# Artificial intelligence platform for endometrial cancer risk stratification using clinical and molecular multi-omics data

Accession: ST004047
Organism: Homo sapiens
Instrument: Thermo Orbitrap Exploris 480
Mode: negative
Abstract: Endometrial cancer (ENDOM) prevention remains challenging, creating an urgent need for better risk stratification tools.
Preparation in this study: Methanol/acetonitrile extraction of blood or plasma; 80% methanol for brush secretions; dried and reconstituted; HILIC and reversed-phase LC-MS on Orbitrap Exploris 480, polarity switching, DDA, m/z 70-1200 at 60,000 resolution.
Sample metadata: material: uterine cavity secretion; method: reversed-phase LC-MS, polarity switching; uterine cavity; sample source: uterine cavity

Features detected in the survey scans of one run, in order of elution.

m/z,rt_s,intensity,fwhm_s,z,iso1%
821.536,560,8.2e5,11,-,-
307.195,560,7.7e5,6,-,-
301.264,560,7.3e5,3,-,-
95.281,560,6.4e5,13,-,-
383.316,560,6.0e5,4,-,-
790.502,560,4.9e5,12,-,-
239.587,560,4.7e5,7,-,-
516.346,560,4.3e5,3,-,-
687.544,561,2.9e6,9,1,38
293.248,561,2.6e6,4,1,20
761.580,561,2.3e6,8,1,55
201.941,561,1.9e6,77,-,-
750.543,561,1.7e6,22,-,-
303.200,561,1.7e6,5,-,-
513.415,561,1.3e6,3,-,-
241.072,561,7.0e5,13,-,-
745.501,561,5.9e5,10,1,51
441.358,561,5.3e5,6,-,-
95.976,561,5.0e5,9,-,-
480.273,562,4.2e6,4,1,21
434.294,562,1.2e6,3,-,-
100.938,562,6.7e5,8,-,-
609.472,562,5.2e5,11,-,-
374.273,562,5.0e5,4,-,-
492.344,562,4.9e5,5,-,-
344.998,562,4.4e5,12,-,-
158.987,562,4.0e5,9,-,-
397.332,562,3.8e5,7,-,-
313.175,562,3.8e5,7,-,-
513.309,562,1.6e6,3,-,-
533.384,562,1.2e6,4,-,-
308.205,562,9.4e5,5,-,-
557.336,562,9.0e5,3,-,-
439.379,562,7.4e5,5,-,-
848.565,562,6.1e5,7,-,-
573.207,562,5.7e5,3,-,-
83.931,562,5.2e5,8,-,-
172.890,562,4.4e5,11,-,-
217.936,562,4.1e5,7,-,-
249.077,562,4.1e5,5,-,-
